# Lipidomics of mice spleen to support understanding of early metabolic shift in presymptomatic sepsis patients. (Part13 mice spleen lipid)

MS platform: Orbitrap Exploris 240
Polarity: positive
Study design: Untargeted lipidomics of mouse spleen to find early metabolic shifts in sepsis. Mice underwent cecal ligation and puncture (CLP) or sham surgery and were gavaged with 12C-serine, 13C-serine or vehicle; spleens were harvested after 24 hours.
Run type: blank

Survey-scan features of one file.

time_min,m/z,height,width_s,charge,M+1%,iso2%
17.85,834.616,5.5e4,9,-,-,-
17.86,830.611,6.6e4,5,-,-,-
17.86,333.300,6.5e4,93,-,-,-
17.86,847.619,6.5e4,11,-,-,-
17.86,674.504,6.3e4,15,-,-,-
17.86,257.197,5.5e4,75,-,-,-
17.86,956.708,5.0e4,7,-,-,-
17.87,731.037,6.4e4,8,-,-,-
17.87,796.084,6.2e4,9,-,-,-
17.87,226.159,5.8e4,40,-,-,-
17.87,1041.634,5.7e4,15,-,-,-
17.87,972.388,4.8e4,5,-,-,-
17.89,964.925,1.1e5,5,1,67,-
17.89,1020.989,8.1e4,7,1,84,-
17.89,862.625,7.6e4,11,-,-,-
17.89,612.163,6.3e4,23,-,-,-
17.89,659.481,6.3e4,23,-,-,-
17.89,969.882,5.6e4,3,-,-,-
17.90,459.362,1.8e5,160,-,-,-
17.90,786.576,9.8e4,9,-,-,-
17.90,757.648,6.1e4,38,-,-,-
17.90,788.680,6.1e4,49,-,-,-
17.90,734.528,6.0e4,15,-,-,-
17.90,1158.855,4.9e4,6,-,-,-
17.90,251.000,4.8e4,13,-,-,-
17.91,894.663,9.9e4,24,-,-,-
17.91,798.926,7.4e4,9,-,-,-
17.91,908.862,5.2e4,15,-,-,-
17.91,607.960,5.1e4,17,-,-,-
17.91,559.425,5.0e4,37,-,-,-
17.91,469.295,4.9e4,12,-,-,-
17.91,601.374,4.8e4,11,-,-,-
17.92,623.804,6.8e4,30,-,-,-
17.92,760.228,6.4e4,6,-,-,-
17.93,836.623,7.6e4,34,-,-,-
17.93,663.166,7.1e4,14,-,-,-
17.93,835.617,6.9e4,13,-,-,-
17.93,767.563,6.8e4,5,-,-,-
17.93,1071.793,6.0e4,9,-,-,-
17.93,972.720,5.2e4,8,-,-,-
17.94,797.928,8.2e4,42,-,-,-
17.94,953.582,5.2e4,14,-,-,-
17.95,796.582,7.6e4,29,-,-,-
17.95,549.918,7.4e4,5,-,-,-
17.95,791.913,6.6e4,6,-,-,-
17.95,891.649,6.1e4,7,-,-,-
17.95,665.460,5.9e4,55,-,-,-
17.95,895.333,5.7e4,13,-,-,-
17.95,745.456,5.7e4,15,-,-,-
17.95,876.639,5.2e4,5,-,-,-
17.96,543.842,5.5e4,29,-,-,-
17.96,757.555,5.3e4,9,-,-,-
17.97,571.429,5.8e4,16,-,-,-
17.97,1068.648,5.6e4,6,-,-,-
17.97,861.631,4.8e4,5,-,-,-
17.98,285.154,4.9e4,15,-,-,-
18.00,604.456,5.8e4,21,-,-,-
18.01,837.622,6.2e4,6,-,-,-
18.02,1101.316,8.4e4,16,-,-,-
18.02,776.573,6.9e4,22,-,-,-
18.02,807.592,6.7e4,8,-,-,-
18.02,672.527,6.4e4,41,-,-,-
18.02,570.423,5.6e4,10,-,-,-
18.02,865.528,5.4e4,6,-,-,-
18.02,793.579,5.0e4,6,-,-,-
18.03,775.690,8.3e4,106,-,-,-
18.03,965.713,7.9e4,9,-,-,-
18.03,801.588,7.4e4,13,-,-,-
18.03,760.548,6.7e4,10,-,-,-
18.03,673.495,6.7e4,9,-,-,-
18.03,934.029,5.1e4,4,-,-,-
18.03,768.563,4.9e4,4,-,-,-
18.03,585.109,4.9e4,15,-,-,-
18.04,895.000,8.0e4,18,-,-,-
18.04,744.653,7.3e4,84,-,-,-
18.04,666.687,6.1e4,47,-,-,-
18.05,643.819,5.3e4,9,-,-,-
18.05,795.582,4.9e4,5,-,-,-
18.06,762.561,8.0e4,5,-,-,-
18.06,927.689,7.8e4,90,-,-,-
18.06,818.594,7.4e4,22,-,-,-
18.06,1091.744,6.7e4,54,-,-,-
18.06,876.642,6.3e4,7,-,-,-
18.06,658.476,5.0e4,10,-,-,-
18.06,447.904,4.9e4,7,-,-,-
18.07,847.619,7.3e4,4,-,-,-
18.07,436.261,5.5e4,41,-,-,-
18.07,529.415,5.4e4,8,-,-,-
18.07,212.143,5.1e4,6,-,-,-
18.08,819.598,8.4e4,9,-,-,-
18.08,789.079,6.5e4,6,-,-,-
18.08,585.443,6.3e4,15,-,-,-
18.08,656.494,6.0e4,27,-,-,-
18.08,488.301,5.5e4,43,-,-,-
18.08,835.619,5.5e4,9,-,-,-
18.09,711.398,9.9e4,49,-,-,-
18.09,797.929,8.9e4,47,-,-,-
18.09,779.578,7.6e4,12,-,-,-
18.09,894.662,7.4e4,11,-,-,-
18.09,757.648,6.4e4,57,-,-,-
18.09,992.960,6.1e4,5,-,-,-
18.09,983.716,5.3e4,5,-,-,-
18.09,769.562,5.2e4,3,-,-,-
18.11,848.627,7.0e4,12,-,-,-
18.11,898.667,6.8e4,39,-,-,-
18.11,825.602,5.7e4,3,-,-,-
18.11,604.791,5.4e4,7,-,-,-
18.11,815.596,5.2e4,5,-,-,-
18.12,895.334,6.4e4,11,-,-,-
18.12,832.240,5.7e4,17,-,-,-
18.12,628.464,5.1e4,8,-,-,-
18.12,631.895,4.9e4,3,-,-,-
18.12,659.514,4.8e4,8,-,-,-
18.13,760.058,1.1e5,5,-,-,-
18.14,809.591,6.7e4,8,-,-,-
18.14,991.734,6.3e4,11,-,-,-
18.14,791.913,6.0e4,5,-,-,-
18.14,749.549,5.5e4,9,-,-,-
18.15,469.296,5.3e4,12,-,-,-
18.15,485.388,4.9e4,16,-,-,-
18.16,800.716,6.4e4,45,-,-,-
18.16,768.562,5.4e4,15,-,-,-
18.16,972.721,5.4e4,5,-,-,-
18.16,229.108,5.4e4,12,-,-,-
18.17,1042.770,8.7e4,45,-,-,-
18.17,920.558,7.3e4,29,-,-,-
18.17,587.868,5.6e4,20,-,-,-
18.17,413.266,5.0e4,33,-,-,-
18.17,1041.635,5.0e4,9,-,-,-
18.17,706.521,4.9e4,9,-,-,-
18.17,553.407,4.9e4,13,-,-,-
18.18,585.444,1.0e5,3,-,-,-
18.18,755.553,6.7e4,12,-,-,-
18.18,833.606,6.7e4,30,-,-,-
18.18,856.637,6.7e4,30,-,-,-
18.18,604.456,6.4e4,11,-,-,-
18.18,653.408,5.8e4,9,-,-,-
18.18,673.414,5.7e4,57,-,-,-
18.19,638.656,1.4e5,311,1,48,-
18.19,1048.802,6.4e4,67,-,-,-
18.19,611.628,5.5e4,12,-,-,-
18.19,601.472,5.1e4,10,-,-,-
18.20,830.611,6.2e4,5,-,-,-
18.21,811.604,9.1e4,37,-,-,-
18.21,733.549,7.9e4,10,-,-,-
18.21,832.607,6.5e4,7,-,-,-
18.21,477.302,5.7e4,16,-,-,-
18.21,321.264,5.2e4,9,-,-,-
18.21,205.086,5.2e4,12,-,-,-
18.21,765.226,4.8e4,5,-,-,-
18.24,767.563,7.6e4,20,-,-,-
18.24,535.335,7.0e4,31,-,-,-
18.24,849.631,6.3e4,7,-,-,-
18.24,890.652,5.6e4,7,-,-,-
18.24,516.374,4.8e4,20,-,-,-
18.24,965.714,4.8e4,6,-,-,-
18.25,778.232,6.1e4,23,-,-,-
18.25,806.589,6.0e4,3,-,-,-
18.26,541.451,5.6e4,23,-,-,-
18.26,499.816,5.5e4,7,-,-,-
18.26,369.429,5.3e4,12,-,-,-
18.26,953.375,5.0e4,5,-,-,-
18.27,1021.992,6.6e4,4,-,-,-
18.27,792.091,5.0e4,5,-,-,-
18.28,784.575,7.7e4,10,-,-,-
18.28,725.529,5.7e4,7,-,-,-
18.29,837.621,6.5e4,10,-,-,-
18.29,808.592,6.4e4,10,-,-,-
18.29,895.000,6.3e4,9,-,-,-
18.30,663.166,8.6e4,44,-,-,-
18.30,801.588,7.2e4,11,-,-,-
18.30,825.106,5.0e4,5,-,-,-
18.31,607.458,1.1e5,110,-,-,-
18.31,543.842,6.9e4,14,-,-,-
18.31,953.582,5.7e4,20,-,-,-
18.31,672.241,5.7e4,6,-,-,-
18.31,852.802,5.1e4,5,-,-,-
18.32,1063.785,7.6e4,121,-,-,-
18.32,835.618,7.4e4,18,-,-,-
18.32,734.529,6.8e4,7,-,-,-
18.32,794.081,5.6e4,7,-,-,-
18.32,682.513,5.6e4,12,-,-,-
18.32,827.607,5.5e4,11,-,-,-
18.32,789.078,5.3e4,5,-,-,-
18.32,291.253,5.3e4,4,-,-,-
18.32,498.901,4.9e4,14,-,-,-
18.34,464.131,6.3e4,27,-,-,-
18.34,609.881,5.6e4,9,-,-,-
18.35,212.143,4.8e4,11,-,-,-
18.36,691.506,7.5e4,15,-,-,-
18.36,534.283,6.6e4,219,-,-,-
18.36,612.163,6.0e4,24,-,-,-
18.36,1159.357,5.5e4,7,-,-,-
18.37,488.873,5.2e4,8,-,-,-
18.38,818.593,9.3e4,16,-,-,-
18.38,760.548,8.2e4,25,-,-,-
18.38,445.346,8.1e4,142,-,-,-
18.38,806.591,8.0e4,5,-,-,-
18.38,513.322,7.2e4,45,-,-,-
18.38,894.664,6.8e4,7,-,-,-
18.39,584.358,6.3e4,39,-,-,-
18.39,628.464,6.2e4,14,-,-,-
18.39,741.548,6.1e4,16,-,-,-
18.39,780.572,5.8e4,8,-,-,-
18.39,446.296,5.4e4,10,-,-,-
18.39,379.306,5.0e4,7,-,-,-
18.39,795.585,4.8e4,5,-,-,-
18.40,656.495,5.5e4,25,-,-,-
18.40,832.240,5.5e4,9,-,-,-
18.40,549.918,5.1e4,26,-,-,-
18.40,369.429,5.0e4,20,-,-,-
18.41,875.318,7.5e4,7,-,-,-
18.41,821.602,6.3e4,9,-,-,-
18.41,220.003,4.8e4,32,-,-,-
18.42,690.499,9.8e4,65,-,-,-
18.42,612.375,7.4e4,202,-,-,-
18.42,956.709,6.9e4,9,-,-,-
18.42,477.301,6.3e4,3,-,-,-
18.42,820.601,6.2e4,62,-,-,-
18.42,587.868,5.6e4,22,-,-,-
18.43,745.261,6.0e4,40,-,-,-
18.43,281.905,5.8e4,22,-,-,-
18.45,1100.813,6.2e4,8,1,74,-
18.45,893.664,6.2e4,5,-,-,-
18.45,659.514,5.1e4,11,-,-,-
18.46,735.539,7.7e4,14,-,-,-
18.46,848.627,7.4e4,48,-,-,-
18.46,1071.792,7.1e4,27,-,-,-
18.46,661.495,6.9e4,48,-,-,-
18.46,755.553,6.4e4,4,-,-,-
18.46,1080.792,6.2e4,17,-,-,-
18.47,817.943,9.9e4,58,-,-,-
18.47,788.577,9.1e4,19,-,-,-
18.47,864.635,7.6e4,20,-,-,-
18.47,934.028,6.8e4,22,-,-,-
18.47,825.604,6.4e4,4,-,-,-
18.47,815.597,5.9e4,7,-,-,-
18.47,516.374,4.9e4,15,-,-,-
18.47,653.407,4.8e4,4,-,-,-
18.48,809.593,8.8e4,5,-,-,-
18.48,543.842,6.3e4,6,-,-,-
18.48,732.447,5.8e4,16,-,-,-
18.48,744.653,5.4e4,13,-,-,-
18.48,389.112,5.4e4,22,-,-,-
18.48,595.372,4.9e4,5,-,-,-
18.49,749.549,7.7e4,6,-,-,-
18.49,734.528,7.3e4,9,-,-,-
18.49,832.607,6.8e4,13,-,-,-
18.49,611.185,6.2e4,82,-,-,-
18.49,761.556,5.7e4,7,-,-,-
18.49,855.971,5.5e4,15,-,-,-
18.49,559.425,5.3e4,14,-,-,-
18.49,997.607,5.3e4,12,-,-,-
18.50,767.562,7.6e4,20,-,-,-
18.50,571.429,6.1e4,22,-,-,-
18.50,850.251,5.9e4,12,-,-,-
18.51,818.596,8.4e4,13,-,-,-
18.51,569.419,7.4e4,19,-,-,-
18.51,1043.771,6.0e4,14,-,-,-
18.51,1129.834,5.2e4,5,2,118,-
18.51,447.904,4.9e4,42,-,-,-
18.52,604.791,7.4e4,32,-,-,-
18.52,934.680,5.6e4,5,-,-,-
18.52,551.346,5.2e4,7,-,-,-
18.52,794.580,5.2e4,6,-,-,-
18.53,298.347,6.4e4,22,-,-,-
18.53,437.875,5.1e4,9,-,-,-
18.53,624.472,4.8e4,7,-,-,-
18.54,768.564,6.3e4,4,-,-,-
18.54,799.589,5.5e4,17,-,-,-
18.54,520.436,5.5e4,13,-,-,-
18.54,819.598,5.2e4,5,-,-,-
18.55,726.532,7.8e4,9,-,-,-
18.55,717.441,7.8e4,174,-,-,-
18.55,837.622,7.2e4,3,-,-,-
18.55,731.036,7.0e4,8,-,-,-
18.55,628.464,5.8e4,20,-,-,-
18.55,797.585,5.8e4,6,-,-,-
18.55,953.042,5.6e4,7,-,-,-
18.55,779.578,5.5e4,7,-,-,-
18.55,703.509,5.4e4,7,-,-,-
18.55,226.159,4.8e4,7,-,-,-
18.57,624.138,7.7e4,55,-,-,-
18.57,682.515,6.4e4,5,-,-,-
18.57,1014.752,5.7e4,20,-,-,-
18.57,447.283,5.7e4,6,-,-,-
18.58,776.574,7.4e4,24,-,-,-
18.58,665.461,6.0e4,9,-,-,-
18.58,769.564,5.8e4,7,-,-,-
18.58,485.388,4.8e4,5,-,-,-
18.59,894.999,6.4e4,19,-,-,-
18.59,861.630,5.4e4,5,-,-,-
18.60,801.589,6.9e4,7,-,-,-
18.60,488.396,6.9e4,122,-,-,-
18.60,229.109,6.3e4,24,-,-,-
18.60,855.971,5.4e4,5,-,-,-
18.61,757.556,6.7e4,18,-,-,-
18.61,598.222,4.9e4,7,-,-,-
18.62,937.571,8.1e4,163,-,-,-
18.62,796.583,7.8e4,34,-,-,-
18.62,798.928,6.9e4,14,-,-,-
18.62,659.481,5.9e4,25,-,-,-
18.62,895.663,5.3e4,6,-,-,-
18.62,732.447,5.0e4,5,-,-,-
18.62,832.241,4.9e4,7,-,-,-
18.63,701.193,9.5e4,53,-,-,-
18.63,772.569,9.2e4,20,-,-,-
18.63,1090.740,8.7e4,197,-,-,-
18.63,792.576,8.2e4,4,-,-,-
18.63,832.605,6.7e4,5,-,-,-
18.63,956.708,6.0e4,8,-,-,-
18.63,226.180,5.3e4,14,-,-,-
18.64,584.438,6.7e4,69,-,-,-
18.64,834.616,6.6e4,45,-,-,-
18.64,543.842,6.2e4,9,-,-,-
18.64,837.617,4.9e4,6,-,-,-
18.65,744.653,7.7e4,46,-,-,-
18.65,841.618,6.6e4,5,-,-,-
18.65,573.359,6.5e4,15,-,-,-
18.65,719.536,6.0e4,9,-,-,-
18.65,692.507,5.4e4,6,-,-,-
18.65,1068.649,5.4e4,5,-,-,-
18.67,473.377,2.2e5,166,-,-,-
18.67,329.005,8.2e4,221,-,-,-
18.67,847.618,7.6e4,42,-,-,-
18.67,909.556,6.3e4,35,-,-,-
18.67,699.514,4.8e4,5,-,-,-
18.68,385.179,6.9e4,149,-,-,-
18.68,749.551,6.0e4,7,-,-,-
18.68,321.264,5.4e4,22,-,-,-
18.68,285.154,5.3e4,12,-,-,-
18.68,436.261,4.9e4,8,-,-,-
18.69,775.565,7.3e4,26,-,-,-
18.69,779.575,6.4e4,16,-,-,-
18.69,442.337,5.4e4,7,-,-,-
18.69,477.302,5.0e4,12,-,-,-
18.70,631.393,6.4e4,24,-,-,-
18.70,745.261,6.3e4,16,-,-,-
18.70,595.372,6.2e4,23,-,-,-
18.70,466.374,5.3e4,17,-,-,-
18.70,298.347,4.9e4,9,-,-,-
18.70,864.633,4.8e4,7,-,-,-
18.71,801.588,9.6e4,7,-,-,-
18.71,439.382,7.5e4,45,-,-,-
18.71,972.389,7.0e4,13,-,-,-
18.71,205.086,5.5e4,26,-,-,-
18.71,673.414,5.3e4,11,-,-,-
18.71,413.266,4.9e4,3,-,-,-
18.72,1091.743,5.4e4,9,-,-,-
18.72,402.270,4.9e4,12,-,-,-
18.73,840.624,8.6e4,65,-,-,-
18.73,598.221,6.1e4,7,-,-,-
18.73,818.099,5.9e4,4,-,-,-
18.73,934.029,5.4e4,7,-,-,-
18.73,953.376,4.8e4,5,-,-,-
18.74,682.514,8.2e4,11,-,-,-
18.74,746.259,5.5e4,7,-,-,-
18.75,748.543,1.0e5,193,-,-,-
18.75,894.662,7.6e4,28,-,-,-
18.75,1076.764,7.2e4,135,-,-,-
18.75,1071.792,5.8e4,6,-,-,-
18.75,402.358,5.3e4,51,-,-,-
18.75,891.650,4.9e4,3,-,-,-
18.76,741.545,7.4e4,11,-,-,-
18.76,695.519,5.8e4,3,-,-,-
18.76,656.494,5.2e4,18,-,-,-
18.76,865.529,5.0e4,55,-,-,-
18.76,1080.792,4.8e4,5,-,-,-
18.78,832.607,6.7e4,5,-,-,-
18.78,875.986,6.0e4,16,-,-,-
18.78,979.765,5.3e4,13,-,-,-
18.78,652.412,4.8e4,22,-,-,-
18.79,759.673,9.4e4,40,-,-,-
18.79,775.563,6.5e4,8,-,-,-
18.80,687.507,9.0e4,26,-,-,-
18.80,914.679,8.3e4,31,-,-,-
18.80,537.535,6.0e4,117,-,-,-
18.81,609.381,1.0e5,124,-,-,-
18.81,733.547,9.4e4,38,-,-,-
18.81,623.804,8.3e4,33,-,-,-
18.81,491.309,6.9e4,65,-,-,-
18.81,743.545,5.7e4,18,-,-,-
18.81,464.131,5.7e4,26,-,-,-
18.82,720.874,1.2e5,11,-,-,-
18.82,661.495,7.2e4,26,-,-,-
18.82,1020.771,6.8e4,6,-,-,-
18.82,934.681,6.7e4,5,-,-,-
18.82,775.066,5.3e4,7,-,-,-
18.83,836.622,1.1e5,20,-,-,-
18.83,1034.824,6.7e4,69,-,-,-
18.83,442.338,6.0e4,7,-,-,-
18.83,389.112,5.6e4,12,-,-,-
18.84,746.561,7.7e4,45,-,-,-
18.84,784.575,6.8e4,16,-,-,-
18.84,760.548,6.3e4,3,-,-,-
18.84,953.582,5.9e4,40,-,-,-
18.85,780.572,7.3e4,13,-,-,-
18.85,659.514,5.2e4,11,-,-,-
18.86,615.454,7.9e4,14,-,-,-
18.86,757.556,7.2e4,16,-,-,-
